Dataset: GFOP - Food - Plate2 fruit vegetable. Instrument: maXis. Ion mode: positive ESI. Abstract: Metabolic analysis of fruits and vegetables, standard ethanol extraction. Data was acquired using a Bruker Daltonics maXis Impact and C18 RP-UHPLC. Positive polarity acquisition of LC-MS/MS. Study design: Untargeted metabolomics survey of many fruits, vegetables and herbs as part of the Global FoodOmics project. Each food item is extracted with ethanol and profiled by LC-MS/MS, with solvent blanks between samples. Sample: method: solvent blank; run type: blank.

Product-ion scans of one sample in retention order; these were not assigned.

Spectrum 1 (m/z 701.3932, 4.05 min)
701.3936	1.00
644.0157	0.06
622.0328	0.03

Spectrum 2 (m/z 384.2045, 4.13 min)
205.1313	1.00
183.1492	0.27
178.1203	0.16
156.1383	0.15
206.1354	0.05

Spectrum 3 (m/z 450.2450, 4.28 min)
450.2424	1.00
447.2357	0.19
447.7340	0.11
133.0864	0.10
321.1178	0.05

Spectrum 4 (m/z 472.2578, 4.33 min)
472.2579	1.00
469.7521	0.13
469.2530	0.10
89.0579	0.05
144.0815	0.05
133.0861	0.04
221.1410	0.04

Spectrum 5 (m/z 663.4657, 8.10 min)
663.4670	1.00
622.0278	0.06

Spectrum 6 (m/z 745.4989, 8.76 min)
195.0024	1.00
745.4888	0.42
743.4612	0.41
148.9973	0.29
573.4856	0.25
577.5182	0.20
574.4926	0.16
465.2353	0.14
551.5020	0.13
617.4548	0.13
623.5099	0.12
601.5144	0.12
621.4780	0.11
618.4470	0.10

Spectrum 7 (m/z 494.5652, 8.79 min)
494.5669	1.00
492.5464	0.09
242.2865	0.03

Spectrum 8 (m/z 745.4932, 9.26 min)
195.0023	1.00
148.9974	0.67
743.4623	0.56
601.5194	0.37
623.4950	0.22
617.5472	0.22
573.4834	0.21
551.5005	0.19
577.5219	0.19
465.2416	0.16
617.4567	0.13
621.4786	0.13
602.5262	0.13
603.5403	0.11

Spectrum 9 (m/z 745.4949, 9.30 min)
195.0023	1.00
743.4601	0.48
148.9974	0.38
601.5174	0.31
617.5472	0.21
551.5035	0.20
577.5208	0.16
573.4891	0.14
623.4957	0.11
602.5320	0.11
621.4791	0.11
599.5014	0.10
617.4567	0.09
574.4829	0.09

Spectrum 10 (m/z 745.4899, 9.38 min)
195.0033	1.00
148.9965	0.53
745.4811	0.50
743.4581	0.37
573.4916	0.28
551.5016	0.25
601.5209	0.23
617.5491	0.23
623.4971	0.22
577.5160	0.18
599.5028	0.17
617.4509	0.15
602.5206	0.09
574.4967	0.09

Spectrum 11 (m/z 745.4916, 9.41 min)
195.0025	1.00
148.9985	0.36
743.4590	0.33
745.4846	0.31
601.5185	0.24
577.5185	0.16
573.4810	0.15
617.5484	0.15
551.5090	0.14
623.5137	0.12
465.2348	0.11
184.0746	0.09
599.5078	0.09
575.5034	0.09

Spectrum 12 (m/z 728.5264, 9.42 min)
601.5186	1.00
602.5209	0.36
599.5016	0.27
603.5302	0.19
183.0415	0.12
600.5090	0.11
341.3077	0.07
553.5082	0.07
148.9970	0.07
261.2173	0.06
605.5483	0.05
135.1175	0.05
97.1022	0.04
604.5486	0.04

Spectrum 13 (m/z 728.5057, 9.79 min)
601.5201	1.00
602.5228	0.39
599.5054	0.34
728.4975	0.34
337.1049	0.26
603.5328	0.16
341.3056	0.12
600.5087	0.12
183.0419	0.11
261.2211	0.07
148.9978	0.07
263.2369	0.07
725.5096	0.06
109.1014	0.06

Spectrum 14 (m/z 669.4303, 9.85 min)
669.4308	1.00
575.5024	0.27
573.4871	0.22
667.4007	0.14
574.4856	0.12
87.0457	0.10
313.2737	0.09
646.9419	0.07
576.5070	0.06
551.5078	0.05

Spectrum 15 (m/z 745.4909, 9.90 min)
195.0021	1.00
148.9961	0.54
745.4804	0.48
743.4534	0.37
601.5147	0.30
623.4987	0.27
617.5509	0.19
621.4877	0.17
573.4847	0.17
599.4979	0.16
551.5031	0.15
618.5497	0.14
577.5154	0.14
602.5226	0.13

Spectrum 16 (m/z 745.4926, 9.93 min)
195.0024	1.00
148.9976	0.62
745.4847	0.54
601.5190	0.45
743.4647	0.30
617.5508	0.28
623.5020	0.23
621.4868	0.19
602.5238	0.18
551.5018	0.14
603.5329	0.13
167.0066	0.12
618.5493	0.12
577.5305	0.11

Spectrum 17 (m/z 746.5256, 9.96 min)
195.0021	1.00
148.9971	0.88
601.5179	0.43
623.4982	0.34
743.4591	0.30
551.5045	0.25
617.5509	0.24
577.5190	0.19
602.5220	0.17
744.4567	0.16
621.4778	0.11
603.5338	0.10
573.4880	0.10
619.4725	0.08

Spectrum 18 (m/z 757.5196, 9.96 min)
184.0734	1.00
757.5184	0.72
573.4863	0.26
575.5006	0.19
631.5646	0.16
574.4895	0.10
632.5656	0.08
337.1697	0.07
576.5074	0.07
183.0417	0.06
185.0813	0.05
313.2707	0.05
755.4655	0.05
155.0096	0.04

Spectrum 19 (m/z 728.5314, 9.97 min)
601.5190	1.00
602.5253	0.35
599.5016	0.25
603.5297	0.17
183.0408	0.12
600.5037	0.11
341.3047	0.09
725.4955	0.09
261.2213	0.09
148.9980	0.06
267.2705	0.06
135.1172	0.06
95.0880	0.06
604.5378	0.05

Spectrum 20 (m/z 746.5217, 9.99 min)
195.0025	1.00
148.9971	0.65
601.5182	0.32
623.5015	0.28
743.4567	0.20
551.5060	0.18
617.5493	0.14
577.5159	0.13
621.4814	0.12
602.5181	0.11
603.5331	0.10
574.4843	0.09
624.5046	0.08
619.4722	0.08

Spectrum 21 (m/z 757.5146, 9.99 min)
184.0734	1.00
757.5181	0.44
573.4879	0.24
575.5039	0.24
631.5675	0.17
574.4885	0.09
632.5720	0.09
576.5060	0.08
337.1635	0.07
185.0739	0.06
629.5481	0.06
755.4597	0.05

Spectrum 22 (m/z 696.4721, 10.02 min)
573.4882	1.00
575.5027	0.49
574.4886	0.28
313.2743	0.14
183.0415	0.13
239.2368	0.11
109.1019	0.08
261.2226	0.07
335.2583	0.06
597.4880	0.06
599.5047	0.05
95.0864	0.05
337.2694	0.04
135.1161	0.04

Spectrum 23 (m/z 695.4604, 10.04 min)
573.4885	1.00
574.4938	0.24
575.4984	0.13
183.0418	0.11
261.2210	0.11
313.2744	0.10
597.4816	0.10
239.2395	0.10
599.5033	0.10
335.2599	0.09
595.4651	0.06
317.2493	0.05
121.1015	0.04
95.0858	0.04

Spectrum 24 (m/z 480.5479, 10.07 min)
480.5500	1.00
254.2843	0.05

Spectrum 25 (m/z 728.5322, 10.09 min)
601.5183	1.00
602.5255	0.32
603.5309	0.23
599.5018	0.23
600.5123	0.13
341.3075	0.12
261.2211	0.09
148.9971	0.09
183.0409	0.09
267.2681	0.05
135.1138	0.05
725.4988	0.05
95.0859	0.05
553.5147	0.05

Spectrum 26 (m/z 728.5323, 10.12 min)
601.5190	1.00
602.5207	0.41
599.5004	0.31
603.5245	0.16
600.5068	0.10
183.0397	0.09
341.3004	0.09
148.9993	0.08
725.4991	0.08
261.2210	0.06
604.5328	0.06
137.1344	0.05
317.2450	0.05
135.1177	0.05

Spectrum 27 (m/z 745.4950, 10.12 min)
195.0022	1.00
148.9979	0.73
601.5161	0.39
743.4626	0.38
623.4956	0.28
617.5460	0.27
551.5031	0.23
602.5204	0.20
599.5015	0.17
619.4658	0.12
621.4891	0.11
465.2358	0.11
618.5516	0.11
603.5306	0.11

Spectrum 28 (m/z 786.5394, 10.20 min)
184.0733	1.00
786.5357	0.36
185.0777	0.07
601.5225	0.05
662.6053	0.05

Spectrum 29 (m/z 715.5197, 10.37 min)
589.5187	1.00
575.5034	0.83
573.4858	0.79
590.5214	0.43
587.5057	0.34
576.5100	0.26
148.9967	0.25
591.5312	0.24
574.4967	0.22
313.2715	0.16
183.0424	0.14
263.2385	0.12
712.4269	0.11
619.4775	0.11

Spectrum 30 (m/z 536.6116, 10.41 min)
536.6109	1.00
282.2778	0.11
534.5995	0.06
283.2810	0.03
534.5638	0.03
299.3061	0.03
203.0492	0.03
281.2904	0.03

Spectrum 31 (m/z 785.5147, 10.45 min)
785.5130	1.00
184.0733	0.89
601.5198	0.17
329.2518	0.11
662.6068	0.09
641.5163	0.08
87.0437	0.06
602.5291	0.06
649.4142	0.06
599.5076	0.06
385.2729	0.05
313.2739	0.05
598.4933	0.04
767.5242	0.04

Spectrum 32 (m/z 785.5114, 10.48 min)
785.5123	1.00
184.0730	0.66
601.5209	0.10
641.5133	0.08
329.2445	0.07
597.4938	0.07
662.6099	0.06
602.5236	0.05
767.5240	0.05
762.5069	0.04
185.0788	0.04
417.2427	0.04
642.5223	0.04
649.4124	0.04

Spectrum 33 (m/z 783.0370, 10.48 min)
184.0737	1.00
601.5200	0.18
780.5521	0.13
148.9968	0.13
641.5196	0.12
597.4849	0.12
779.5556	0.11
329.2461	0.11
763.0150	0.09
642.5231	0.09
385.2708	0.08
598.4911	0.07
602.5312	0.07
87.0450	0.07

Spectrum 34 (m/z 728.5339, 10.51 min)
601.5176	1.00
602.5225	0.37
599.4972	0.33
603.5286	0.15
600.5045	0.12
341.3048	0.12
183.0416	0.08
261.2204	0.08
148.9982	0.08
135.1181	0.07
598.4954	0.07
725.4979	0.06
605.5481	0.06
604.5334	0.05

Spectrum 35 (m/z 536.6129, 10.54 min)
536.6126	1.00
282.2775	0.13
281.2971	0.06
534.5922	0.05
381.7970	0.05
299.3050	0.04
364.1725	0.04
283.2832	0.04

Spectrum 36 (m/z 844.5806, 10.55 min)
844.5828	1.00
124.0875	0.05
157.1015	0.04
175.1326	0.04
447.2956	0.04
575.5022	0.04
597.4913	0.03
598.4878	0.03
117.0923	0.03
621.4213	0.03
737.5075	0.03
389.2464	0.03
795.5352	0.02
335.2559	0.02

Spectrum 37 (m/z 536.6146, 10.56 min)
536.6113	1.00
282.2784	0.17
426.7952	0.06
336.8050	0.06
492.5521	0.04
299.3082	0.04
363.1649	0.03
534.5809	0.03
415.8022	0.03
281.2947	0.03

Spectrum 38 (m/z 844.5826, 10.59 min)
844.5788	1.00
597.4855	0.08
124.0862	0.07
621.4228	0.07
795.5463	0.06
157.1025	0.05
465.2326	0.04
679.4547	0.04
505.3313	0.04
447.2935	0.04
331.2096	0.04
371.2372	0.03
598.4920	0.03
737.4969	0.03

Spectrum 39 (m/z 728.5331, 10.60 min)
601.5185	1.00
602.5229	0.43
599.4997	0.33
603.5288	0.23
341.3019	0.13
183.0412	0.12
261.2211	0.12
600.5024	0.11
148.9984	0.11
725.5032	0.10
121.1012	0.08
335.2556	0.07
109.0998	0.07
135.1151	0.07

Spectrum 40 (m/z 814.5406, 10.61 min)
814.5320	1.00
184.0732	0.10
791.5312	0.05
200.1204	0.04
475.2856	0.04
337.1062	0.04
630.5552	0.04
417.2453	0.04
631.5632	0.04
629.5416	0.04
99.0819	0.03
87.0430	0.03
575.5040	0.03
533.3345	0.03

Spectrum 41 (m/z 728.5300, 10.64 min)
601.5187	1.00
599.4995	0.40
602.5220	0.39
603.5326	0.14
183.0426	0.12
600.5103	0.11
598.4987	0.08
335.2589	0.08
148.9987	0.07
261.2215	0.07
341.3062	0.07
725.4880	0.06
267.2664	0.06
135.1171	0.05

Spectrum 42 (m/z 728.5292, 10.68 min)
601.5184	1.00
602.5224	0.39
599.4994	0.34
603.5330	0.19
183.0400	0.17
148.9978	0.15
600.5027	0.10
341.3025	0.10
725.4921	0.09
261.2186	0.08
121.1022	0.08
267.2670	0.07
335.2577	0.07
598.4859	0.07

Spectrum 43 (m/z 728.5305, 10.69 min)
601.5181	1.00
599.4970	0.37
602.5223	0.30
603.5329	0.21
148.9975	0.13
598.4891	0.12
341.3026	0.11
600.4966	0.11
183.0404	0.09
337.2720	0.08
725.4938	0.08
261.2218	0.08
335.2566	0.07
587.5067	0.05

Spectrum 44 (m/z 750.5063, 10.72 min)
148.9968	1.00
623.4991	0.55
747.4866	0.30
601.5204	0.23
577.5134	0.19
624.5023	0.18
627.5378	0.17
621.4885	0.16
625.5117	0.13
602.5192	0.13
622.4849	0.11
167.0056	0.11
748.4996	0.09
465.2417	0.08

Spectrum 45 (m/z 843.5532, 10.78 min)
843.5544	1.00
597.4888	0.07
124.0858	0.05
200.1239	0.04
475.2846	0.03
533.3339	0.03
707.4550	0.03
841.5688	0.03
765.4991	0.03
649.4168	0.03
821.0439	0.02
591.3653	0.02
417.2453	0.02
203.1250	0.02

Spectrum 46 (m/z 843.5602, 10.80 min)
843.5553	1.00
200.1234	0.04
533.3316	0.04
591.3695	0.04
821.0483	0.04
707.4525	0.03
87.0451	0.03
841.0695	0.03
475.2926	0.03
124.0873	0.03
417.2505	0.02
841.5834	0.02
765.4988	0.02
820.5547	0.02

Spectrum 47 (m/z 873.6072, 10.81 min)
873.6014	1.00
871.5746	0.11
505.3293	0.06
621.4213	0.05
595.4680	0.05
593.2661	0.04
117.0900	0.04
447.2878	0.03
563.3726	0.03
594.2858	0.03
679.4567	0.03

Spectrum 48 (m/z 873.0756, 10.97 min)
873.0805	1.00
765.4991	0.04
707.4551	0.04
417.2455	0.04
533.3289	0.04
475.2900	0.04
649.4126	0.04
591.3716	0.03
534.3378	0.03
200.1225	0.03
708.4559	0.03
870.0944	0.02
87.0444	0.02
870.6018	0.02

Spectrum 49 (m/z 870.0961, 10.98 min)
533.3318	1.00
475.2911	0.96
591.3701	0.61
649.4242	0.55
417.2475	0.54
87.0444	0.50
765.4833	0.50
870.0971	0.48
707.4603	0.47
175.1321	0.44
200.1228	0.44
650.4205	0.42
850.0726	0.37
476.2819	0.32

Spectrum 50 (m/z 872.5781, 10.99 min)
872.5759	1.00
591.3732	0.05
533.3307	0.05
475.2847	0.04
707.4548	0.04
649.4139	0.04
200.1206	0.04
417.2419	0.04
592.3704	0.03
87.0447	0.03
765.4922	0.03
870.6041	0.02
359.2017	0.02
823.5297	0.02

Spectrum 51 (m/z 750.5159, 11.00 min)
148.9976	1.00
623.5038	0.64
750.5140	0.42
601.5226	0.39
747.4906	0.36
189.0914	0.22
625.5185	0.20
577.5141	0.19
748.4940	0.19
624.5052	0.19
627.5386	0.17
621.4778	0.14
602.5204	0.14
576.5051	0.11

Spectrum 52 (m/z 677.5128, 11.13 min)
551.5041	1.00
552.5068	0.48
313.2767	0.11
365.1354	0.11
183.0394	0.11
239.2349	0.09
549.4893	0.09
553.5140	0.08
337.1101	0.06
109.1002	0.04

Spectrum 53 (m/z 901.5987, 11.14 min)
901.5959	1.00
475.2875	0.05
591.3719	0.05
649.4133	0.04
533.3311	0.04
765.4890	0.04
707.4434	0.04
823.5423	0.03
200.1211	0.03
87.0443	0.02
157.1214	0.02
824.5363	0.02
417.2497	0.02
99.0813	0.02

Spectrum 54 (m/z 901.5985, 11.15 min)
901.5961	1.00
649.4172	0.06
707.4526	0.04
591.3697	0.04
475.2855	0.03
87.0427	0.03
417.2475	0.03
533.3340	0.03
200.1213	0.03
899.6210	0.03
203.1328	0.02
881.5754	0.02
823.5397	0.02
765.4933	0.02

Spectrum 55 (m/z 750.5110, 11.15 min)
148.9970	1.00
189.0917	0.73
623.5010	0.72
747.4944	0.38
750.5121	0.31
577.5213	0.24
601.5124	0.20
621.4837	0.20
624.5016	0.19
625.5139	0.18
748.4934	0.15
190.0950	0.13
602.5243	0.11
576.5054	0.11

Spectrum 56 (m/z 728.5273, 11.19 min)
148.9974	1.00
725.5078	0.75
601.5181	0.62
599.4984	0.57
577.5148	0.38
726.5118	0.35
602.5204	0.26
600.5055	0.25
603.5314	0.24
578.5171	0.13
183.0417	0.10
469.2698	0.09
265.2516	0.08
443.2592	0.07

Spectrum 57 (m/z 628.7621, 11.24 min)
628.7582	1.00
625.3034	0.07
447.2841	0.06
563.3858	0.05

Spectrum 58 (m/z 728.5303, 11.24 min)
148.9971	1.00
725.5069	0.91
599.5023	0.70
601.5185	0.70
577.5175	0.42
726.5093	0.38
600.5062	0.34
602.5242	0.22
603.5303	0.21
578.5179	0.15
183.0407	0.12
167.0070	0.11
469.2708	0.08
265.2502	0.07

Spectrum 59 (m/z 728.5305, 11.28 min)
148.9967	1.00
725.5070	0.80
601.5176	0.51
599.5007	0.49
577.5179	0.39
726.5112	0.32
600.5040	0.26
602.5252	0.20
603.5311	0.18
578.5200	0.16
167.0065	0.10
469.2638	0.08
443.2554	0.07
265.2503	0.07

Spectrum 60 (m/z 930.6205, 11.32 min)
930.6184	1.00
475.2889	0.06
533.3275	0.05
765.4918	0.05
417.2463	0.04
823.5381	0.03
928.1345	0.03
649.4120	0.03
87.0425	0.03
928.6556	0.03
707.4706	0.03
157.1234	0.03
200.1216	0.03
476.2848	0.03

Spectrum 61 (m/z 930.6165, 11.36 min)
930.6203	1.00
533.3275	0.04
823.5431	0.04
707.4515	0.04
591.3731	0.04
200.1211	0.03
87.0446	0.03
475.2876	0.03
649.4162	0.03
203.1284	0.03
928.1373	0.03
417.2439	0.02
881.5846	0.02
928.6408	0.02

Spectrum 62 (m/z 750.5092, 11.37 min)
148.9974	1.00
747.4943	0.47
750.5093	0.46
623.4985	0.45
748.4979	0.31
601.5162	0.25
624.5060	0.22
577.5128	0.17
625.5092	0.15
167.0065	0.13
627.5310	0.11
626.5186	0.10
622.4868	0.10
578.5302	0.09

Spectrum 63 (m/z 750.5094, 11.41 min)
148.9973	1.00
747.4899	0.67
623.5023	0.48
601.5206	0.36
748.4977	0.28
624.4994	0.18
625.5125	0.15
627.4635	0.11
301.2126	0.10
577.5145	0.09
603.5281	0.08
576.5074	0.08
578.5245	0.07
627.5311	0.07

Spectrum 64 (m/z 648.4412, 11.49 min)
648.4427	1.00
337.1040	0.35
255.1541	0.05
338.1148	0.04
337.0673	0.04

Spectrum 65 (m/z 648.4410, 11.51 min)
648.4397	1.00
337.1064	0.20
452.2862	0.04
475.2793	0.04
632.0883	0.04
496.3270	0.04
380.2437	0.03
338.1167	0.02
467.3106	0.02
409.2632	0.02

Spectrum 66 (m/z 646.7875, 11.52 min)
337.1041	1.00
632.4177	0.33
389.2449	0.21
447.2966	0.17
467.3063	0.16

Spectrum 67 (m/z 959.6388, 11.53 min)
959.6404	1.00
957.6621	0.11
765.5038	0.06
707.4514	0.04
957.1677	0.04
533.3299	0.03
591.3667	0.03
475.2864	0.03
87.0448	0.03
200.1189	0.03
649.4051	0.03
99.0802	0.03
157.1220	0.03
823.5433	0.02

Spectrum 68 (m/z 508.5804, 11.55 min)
508.5817	1.00
505.3172	0.06

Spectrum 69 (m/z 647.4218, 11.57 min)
647.4216	1.00
337.1056	0.63
496.3292	0.08
510.3283	0.08
417.2462	0.08
338.1136	0.07

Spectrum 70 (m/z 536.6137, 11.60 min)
536.6107	1.00
282.2814	0.14
336.8046	0.06
381.7968	0.05
270.3190	0.05
299.3041	0.05
318.7907	0.04
280.2573	0.04
115.9639	0.04

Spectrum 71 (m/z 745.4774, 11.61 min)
745.4743	1.00
148.9965	0.30
623.5009	0.13
743.4589	0.12
301.2100	0.09
601.5146	0.07
575.5053	0.07
443.2561	0.07
195.0028	0.06
465.2365	0.06
467.2592	0.06
619.4725	0.06
617.5527	0.06
489.2407	0.05

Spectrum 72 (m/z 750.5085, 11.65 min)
747.4872	1.00
148.9964	0.74
623.5012	0.37
748.4968	0.29
624.5013	0.20
750.5134	0.20
601.5181	0.15
625.5126	0.14
603.5378	0.13
170.9802	0.09
602.5212	0.07
471.2839	0.07
465.2381	0.07
467.2458	0.06

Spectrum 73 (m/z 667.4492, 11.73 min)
667.4471	1.00
651.7682	0.07
651.4366	0.05
438.2920	0.03
475.2916	0.03
554.3663	0.03
157.1026	0.03
394.2423	0.03
468.3207	0.03
481.8016	0.03
539.3408	0.03

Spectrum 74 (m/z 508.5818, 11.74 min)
508.5827	1.00
506.5645	0.08

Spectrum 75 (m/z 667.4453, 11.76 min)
667.4485	1.00
438.2906	0.04
481.2981	0.03
651.7598	0.03
591.3745	0.02
475.2954	0.02
651.4338	0.02
423.2593	0.02
380.2460	0.02

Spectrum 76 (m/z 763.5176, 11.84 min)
101.0710	1.00
575.5080	0.15
639.5363	0.09
148.9962	0.09
761.4559	0.08
102.0751	0.08
576.5038	0.08
577.5164	0.08
617.5612	0.08
760.4489	0.07
761.5019	0.07
763.5261	0.05
183.0398	0.04
578.5265	0.04

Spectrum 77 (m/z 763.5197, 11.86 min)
101.0711	1.00
575.5017	0.16
577.5128	0.12
102.0749	0.07
761.4457	0.07
617.5485	0.06
763.5264	0.06
576.5062	0.05
148.9889	0.04
637.5132	0.04
640.5388	0.04

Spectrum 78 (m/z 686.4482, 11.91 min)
686.4462	1.00
670.7841	0.07
394.2436	0.06
452.2849	0.05

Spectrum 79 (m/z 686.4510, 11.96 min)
686.4503	1.00
481.8200	0.06
670.7795	0.05
539.3483	0.04
423.2679	0.04
394.2521	0.04
481.2951	0.04
671.4473	0.04
452.2764	0.03

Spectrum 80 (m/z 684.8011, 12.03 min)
670.7817	1.00
380.2488	0.94
200.1232	0.86
533.3317	0.65
389.2497	0.63
467.2974	0.62
671.1134	0.61
681.4136	0.58
447.2903	0.56
423.2657	0.55

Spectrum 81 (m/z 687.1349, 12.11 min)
687.1346	1.00
685.4383	0.11
679.4737	0.03

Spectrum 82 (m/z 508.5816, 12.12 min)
508.5816	1.00
506.5661	0.05

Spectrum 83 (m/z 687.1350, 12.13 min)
687.1324	1.00
685.4357	0.10
496.3304	0.03

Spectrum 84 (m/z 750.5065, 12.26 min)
747.4874	1.00
148.9969	0.40
748.4944	0.36
623.4998	0.18
750.5054	0.13
625.5172	0.10
491.2469	0.09
601.5182	0.07
301.2093	0.06
624.5007	0.06
621.4857	0.05
465.2353	0.05
602.5168	0.05
469.2685	0.05

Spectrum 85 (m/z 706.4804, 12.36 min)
706.4815	1.00
577.5182	0.27
578.5197	0.10
365.1348	0.10
690.1284	0.06
579.5248	0.05
423.2661	0.05

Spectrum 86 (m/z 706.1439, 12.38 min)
706.1458	1.00
577.5190	0.36
578.5172	0.10
576.5049	0.09
365.1272	0.07
690.4714	0.06
438.2839	0.05
148.9967	0.05
183.0344	0.05

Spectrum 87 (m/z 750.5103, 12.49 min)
747.4877	1.00
748.4915	0.44
148.9975	0.41
623.5010	0.17
750.5082	0.15
624.5030	0.08
625.5139	0.07
491.2574	0.06
601.5261	0.06
469.2686	0.06
467.2500	0.06
621.4962	0.06
465.2395	0.06
301.2124	0.06

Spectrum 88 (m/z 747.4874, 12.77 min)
745.4741	1.00
747.4899	0.76
148.9965	0.35
621.4846	0.12
467.2535	0.12
744.4919	0.11
301.2124	0.10
623.5019	0.10
744.1529	0.07
622.4851	0.07
325.2123	0.07
601.5171	0.06
744.8351	0.06
745.3839	0.06

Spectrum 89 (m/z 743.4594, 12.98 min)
743.4584	1.00
148.9976	0.36
465.2324	0.34
489.2360	0.27
621.4863	0.22
301.2074	0.21
467.2520	0.20
599.5043	0.20
325.2143	0.19
170.9798	0.19
443.2473	0.17
323.1927	0.09
487.2193	0.09
741.4746	0.09

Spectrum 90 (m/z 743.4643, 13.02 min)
743.4603	1.00
148.9970	0.35
465.2373	0.24
467.2592	0.22
599.5035	0.20
621.4849	0.18
443.2514	0.17
301.2096	0.16
325.2121	0.13
489.2335	0.13
170.9760	0.13
195.0025	0.12
487.2139	0.09
575.5131	0.09

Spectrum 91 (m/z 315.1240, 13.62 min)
149.0587	1.00
105.0333	0.30
150.0644	0.10
174.8971	0.05
